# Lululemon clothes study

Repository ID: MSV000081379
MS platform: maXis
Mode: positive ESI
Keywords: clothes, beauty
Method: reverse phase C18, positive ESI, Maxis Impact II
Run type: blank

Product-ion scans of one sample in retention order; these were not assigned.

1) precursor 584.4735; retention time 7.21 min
79.053[27]
85.063[23]
95.086[26]
111.050[25]
161.130[25]
179.101[26]
190.137[28]
229.118[24]
237.157[23]
247.135[28]
249.196[31]
259.172[33]
279.220[26]
355.323[27]
371.235[34]
393.257[31]
405.350[27]
422.238[31]
439.204[25]
439.270[27]
465.306[27]
563.311[27]
567.457[56]
569.430[43]
573.100[27]
581.364[27]
581.958[25]
584.465[100]

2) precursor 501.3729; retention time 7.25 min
91.058[14]
95.088[17]
121.102[14]
167.110[19]
171.116[17]
179.114[18]
181.124[16]
205.158[17]
205.197[17]
227.085[17]
227.130[16]
238.100[23]
245.136[17]
246.106[14]
262.123[15]
331.302[14]
343.224[28]
355.270[21]
355.293[18]
361.234[15]
370.248[21]
413.215[19]
458.322[21]
481.341[18]
498.367[28]
499.274[21]
499.379[50]
501.379[100]

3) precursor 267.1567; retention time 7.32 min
113.097[14]
215.099[9]
238.136[2]
249.111[6]
249.144[10]
250.212[8]
264.948[3]
265.250[9]
267.157[100]

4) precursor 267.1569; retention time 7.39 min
165.097[23]
197.117[17]
228.849[24]
249.145[12]
265.141[18]
267.160[100]

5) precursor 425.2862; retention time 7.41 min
81.072[20]
124.041[15]
135.110[16]
153.095[16]
155.145[11]
159.116[15]
170.052[18]
171.022[4]
181.000[21]
197.033[15]
203.063[14]
234.136[13]
269.175[13]
271.198[13]
281.267[8]
322.301[14]
363.253[13]
367.177[19]
377.328[10]
389.234[16]
407.288[8]
409.276[17]
415.232[16]
422.855[8]
423.269[9]
423.328[23]
423.367[18]
425.287[100]

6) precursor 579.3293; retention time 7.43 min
105.066[11]
180.990[64]
189.001[16]
191.013[14]
195.106[12]
199.007[15]
200.980[13]
219.007[15]
234.998[74]
237.053[24]
244.989[19]
262.994[100]
263.165[13]
263.967[9]
263.996[10]
267.128[10]
275.072[12]
279.133[9]
309.163[10]
319.057[22]
337.065[13]
391.328[9]
406.280[9]
449.190[32]
505.258[31]
506.258[13]
523.273[16]
579.325[85]

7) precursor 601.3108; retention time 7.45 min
175.117[4]
179.066[6]
202.975[3]
213.082[4]
233.178[3]
259.032[5]
307.190[3]
311.299[3]
315.097[16]
316.094[4]
343.128[3]
369.225[3]
371.233[3]
425.271[3]
426.175[3]
427.352[3]
443.175[4]
455.057[4]
471.177[4]
472.178[4]
527.236[6]
528.248[4]
545.241[5]
546.253[5]
549.421[4]
581.430[4]
599.424[4]
601.312[100]

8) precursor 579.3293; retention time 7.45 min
127.168[19]
134.985[19]
180.988[24]
199.007[30]
216.988[43]
217.988[19]
225.150[19]
229.105[26]
230.146[19]
234.998[23]
237.049[23]
244.985[21]
262.995[100]
264.997[27]
269.124[20]
311.205[19]
327.186[24]
337.095[21]
349.179[26]
393.134[19]
427.336[22]
448.420[22]
467.331[20]
505.252[53]
507.270[21]
562.744[19]
577.414[21]
579.327[98]

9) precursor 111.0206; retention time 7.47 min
92.947[37]
93.045[34]
97.030[42]
98.960[61]
99.014[51]
100.013[55]
106.020[55]
109.020[100]

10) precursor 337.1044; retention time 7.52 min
93.050[15]
109.103[13]
173.960[8]
181.161[6]
223.149[10]
233.114[6]
242.226[6]
272.069[11]
297.095[7]
303.153[17]
319.195[7]
321.316[10]
335.189[21]
335.414[10]
337.105[100]

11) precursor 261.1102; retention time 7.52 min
162.067[13]
165.090[17]
227.162[10]
261.110[100]

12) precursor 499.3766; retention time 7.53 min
95.053[50]
107.086[29]
119.086[22]
137.141[23]
147.125[21]
149.098[29]
160.131[29]
161.119[24]
175.152[22]
177.152[24]
184.106[19]
189.165[53]
191.055[20]
203.181[53]
217.197[29]
249.105[20]
337.200[23]
379.334[24]
403.316[23]
440.371[21]
441.205[20]
443.211[28]
443.723[22]
463.358[21]
482.394[20]
483.339[22]
497.367[26]
499.378[100]

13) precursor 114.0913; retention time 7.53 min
89.940[20]
101.510[21]
102.504[10]
114.091[100]

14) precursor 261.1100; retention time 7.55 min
115.964[12]
134.084[9]
193.870[15]
207.133[9]
227.162[6]
261.109[100]

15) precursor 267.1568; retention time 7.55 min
136.887[4]
155.110[19]
173.138[20]
181.086[20]
181.156[18]
185.885[24]
209.115[31]
231.139[12]
233.226[18]
249.055[22]
250.151[18]
267.158[100]

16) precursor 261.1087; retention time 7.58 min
184.100[22]
185.096[15]
261.111[100]

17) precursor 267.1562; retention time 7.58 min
115.076[10]
116.972[13]
216.849[15]
221.081[12]
267.157[100]

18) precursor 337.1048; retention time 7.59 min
177.163[14]
183.215[15]
195.170[16]
218.880[18]
234.942[18]
280.073[14]
281.073[15]
282.176[14]
303.308[16]
319.188[19]
319.241[13]
335.175[15]
335.219[28]
337.105[100]

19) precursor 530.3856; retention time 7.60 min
85.067[47]
91.056[64]
93.064[71]
98.108[60]
107.082[62]
133.090[47]
151.113[60]
159.120[100]
163.146[53]
165.090[69]
169.103[47]
171.106[49]
179.108[56]
187.146[62]
191.184[51]
196.148[55]
203.160[53]
208.986[47]
223.066[49]
228.181[49]
233.110[47]
252.055[49]
261.102[58]
319.170[62]
451.343[56]
456.383[58]
485.293[56]
513.356[64]

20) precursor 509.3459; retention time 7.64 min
95.049[9]
111.042[8]
113.102[9]
133.086[22]
137.132[7]
141.087[8]
165.093[8]
177.116[10]
183.027[9]
183.099[7]
217.090[9]
231.118[11]
239.238[10]
307.077[9]
314.273[7]
333.215[8]
362.704[9]
371.330[8]
379.243[8]
417.749[8]
451.354[9]
464.310[8]
493.347[8]
493.408[13]
494.358[12]
494.407[11]
507.364[17]
509.345[100]

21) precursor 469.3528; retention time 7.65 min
95.084[20]
96.085[14]
99.069[16]
101.059[20]
127.152[17]
175.076[21]
182.096[28]
193.087[14]
197.126[16]
213.100[14]
231.124[17]
234.146[12]
239.118[11]
261.154[16]
263.130[18]
275.169[17]
322.080[13]
368.221[12]
400.319[14]
412.370[14]
425.330[14]
453.339[14]
455.372[12]
466.541[13]
467.344[13]
467.405[14]
467.534[22]
469.352[100]

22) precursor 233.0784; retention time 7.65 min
209.012[10]
216.131[10]
217.104[12]
217.146[13]
233.078[100]

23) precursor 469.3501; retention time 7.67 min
83.084[32]
111.082[23]
122.068[20]
139.034[19]
139.074[17]
145.101[16]
164.076[17]
175.096[20]
196.137[17]
203.106[19]
241.195[32]
249.149[21]
262.123[17]
291.257[22]
304.201[18]
315.240[23]
331.084[19]
369.291[17]
406.362[23]
407.125[24]
436.358[20]
449.383[17]
450.393[24]
451.344[20]
453.332[17]
467.329[26]
467.531[27]
469.355[100]

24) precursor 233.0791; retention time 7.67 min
115.007[5]
123.080[14]
215.903[24]
233.078[100]

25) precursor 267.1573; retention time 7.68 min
169.122[24]
212.150[18]
250.109[25]
265.143[14]
267.158[100]

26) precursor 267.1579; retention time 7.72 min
97.056[13]
127.076[14]
143.985[12]
167.110[10]
205.000[6]
209.110[12]
231.136[19]
243.032[10]
249.165[12]
267.156[100]

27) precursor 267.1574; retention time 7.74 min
109.097[13]
189.002[15]
193.153[20]
221.190[15]
227.102[20]
245.148[29]
249.162[17]
250.156[17]
250.884[10]
265.137[20]
267.155[100]

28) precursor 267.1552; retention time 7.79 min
209.075[11]
249.149[17]
253.182[9]
258.038[13]
267.156[100]

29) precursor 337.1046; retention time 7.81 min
152.832[10]
179.141[15]
185.001[13]
236.998[9]
267.174[9]
335.185[11]
337.108[100]

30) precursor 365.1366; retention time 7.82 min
127.150[18]
139.992[12]
163.070[11]
173.113[21]
205.195[18]
249.152[12]
258.013[12]
289.188[10]
305.202[17]
310.219[9]
313.895[10]
365.133[100]

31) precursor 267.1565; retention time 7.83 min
85.100[27]
101.862[5]
150.139[24]
191.105[11]
210.125[14]
227.863[19]
251.175[16]
267.155[100]

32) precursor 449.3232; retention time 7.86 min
95.053[10]
109.101[10]
111.044[9]
188.015[12]
191.108[7]
195.101[10]
219.848[2]
231.178[12]
303.233[6]
322.120[11]
327.269[6]
330.194[10]
367.333[8]
378.204[10]
391.731[7]
415.319[6]
429.344[7]
430.359[11]
432.382[11]
433.273[8]
435.747[3]
447.302[6]
447.337[15]
449.324[100]

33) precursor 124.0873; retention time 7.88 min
123.094[25]
123.793[26]
124.089[100]

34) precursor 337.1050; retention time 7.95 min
89.064[17]
117.956[8]
132.049[5]
143.090[11]
201.070[8]
238.099[9]
295.175[19]
302.304[6]
329.253[6]
335.181[13]
335.205[10]
337.106[100]

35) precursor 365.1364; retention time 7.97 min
93.069[15]
159.124[25]
173.128[27]
173.146[17]
189.160[15]
199.137[16]
204.974[20]
213.160[20]
216.992[15]
220.988[15]
228.027[16]
243.100[16]
247.228[15]
255.204[14]
285.147[12]
341.929[14]
344.183[15]
363.150[15]
363.245[13]
365.137[100]

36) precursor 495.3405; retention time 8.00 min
101.095[13]
107.082[13]
109.067[17]
115.110[39]
149.117[14]
163.075[14]
183.091[12]
197.159[11]
231.195[23]
239.241[14]
247.188[11]
267.151[11]
271.320[13]
280.846[10]
311.208[10]
315.190[11]
369.265[14]
371.325[13]
390.254[11]
400.150[13]
429.289[17]
467.335[11]
476.189[19]
492.378[14]
493.346[16]
495.342[100]

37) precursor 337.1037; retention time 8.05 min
113.042[19]
203.881[9]
221.225[9]
257.136[9]
317.014[8]
335.180[28]
337.102[100]

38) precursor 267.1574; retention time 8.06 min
97.106[19]
133.092[5]
137.073[10]
164.006[12]
167.109[18]
183.169[15]
191.104[9]
226.970[21]
249.155[19]
267.155[100]

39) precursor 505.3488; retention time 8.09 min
117.086[11]
187.027[10]
195.086[14]
198.138[7]
199.034[5]
215.142[6]
223.095[8]
239.197[9]
240.981[13]
262.113[13]
263.165[11]
265.140[14]
299.140[9]
382.432[3]
421.370[7]
451.216[6]
457.260[9]
463.357[8]
468.373[5]
469.383[10]
470.315[9]
470.371[12]
486.373[8]
489.351[11]
491.362[5]
502.317[6]
503.337[15]
505.351[100]

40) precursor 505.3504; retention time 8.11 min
117.088[6]
203.044[5]
214.994[5]
233.172[9]
241.145[7]
251.130[4]
287.193[8]
294.184[5]
295.063[8]
303.049[3]
313.267[4]
315.198[6]
337.716[4]
370.352[6]
407.193[5]
427.023[7]
463.349[5]
468.391[4]
469.344[5]
470.385[3]
487.283[6]
497.469[3]
503.278[8]
503.351[5]
505.349[100]

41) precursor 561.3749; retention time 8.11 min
188.099[5]
226.116[17]
251.127[11]
261.128[14]
263.157[18]
274.024[7]
291.159[7]
291.210[20]
326.927[9]
327.053[10]
349.260[21]
351.068[14]
382.994[8]
383.212[16]
423.319[9]
447.392[15]
473.170[16]
478.278[17]
542.744[11]
543.352[19]
543.384[21]
559.395[14]
561.377[100]

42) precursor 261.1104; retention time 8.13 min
153.125[27]
207.145[21]
210.882[14]
222.935[13]
225.159[18]
233.029[22]
243.169[13]
246.138[14]
261.111[100]

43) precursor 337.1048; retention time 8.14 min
235.147[9]
319.277[9]
320.139[11]
325.830[7]
332.114[9]
335.195[8]
335.254[12]
335.290[11]
337.105[100]

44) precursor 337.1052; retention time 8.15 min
150.065[9]
178.981[11]
215.107[13]
246.168[8]
323.801[11]
335.196[9]
337.104[100]

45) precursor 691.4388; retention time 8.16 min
125.095[19]
162.039[19]
171.102[30]
175.151[17]
209.081[33]
227.102[17]
227.128[43]
233.185[28]
239.118[19]
240.242[21]
309.265[19]
323.203[19]
353.306[18]
397.224[45]
415.235[23]
417.227[17]
437.220[31]
483.367[27]
484.370[23]
503.341[19]
505.346[53]
605.428[16]
611.450[16]
639.267[21]
653.453[33]
689.374[18]
689.467[20]
691.443[100]

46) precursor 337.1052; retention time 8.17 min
85.100[4]
126.097[8]
282.240[12]
307.247[8]
310.320[7]
318.207[8]
331.987[9]
335.154[9]
335.187[15]
335.222[14]
337.105[100]

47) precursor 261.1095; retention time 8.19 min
123.118[21]
209.130[21]
221.984[12]
230.884[15]
261.111[100]

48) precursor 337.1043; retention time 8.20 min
97.126[7]
121.065[7]
157.988[6]
179.143[10]
179.167[8]
185.161[8]
231.021[5]
254.912[6]
276.873[7]
295.223[4]
299.165[9]
318.296[6]
321.159[10]
335.225[8]
337.105[100]

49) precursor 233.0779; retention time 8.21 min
186.872[5]
192.111[5]
233.080[100]

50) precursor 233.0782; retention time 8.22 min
187.095[20]
198.155[8]
209.026[19]
215.888[29]
233.080[100]

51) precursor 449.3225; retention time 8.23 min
109.101[24]
111.109[21]
123.056[27]
157.103[22]
161.026[15]
231.066[23]
255.033[21]
384.691[18]
401.343[20]
403.336[15]
418.282[18]
433.351[23]
434.359[13]
434.388[20]
446.319[15]
447.293[18]
449.323[100]
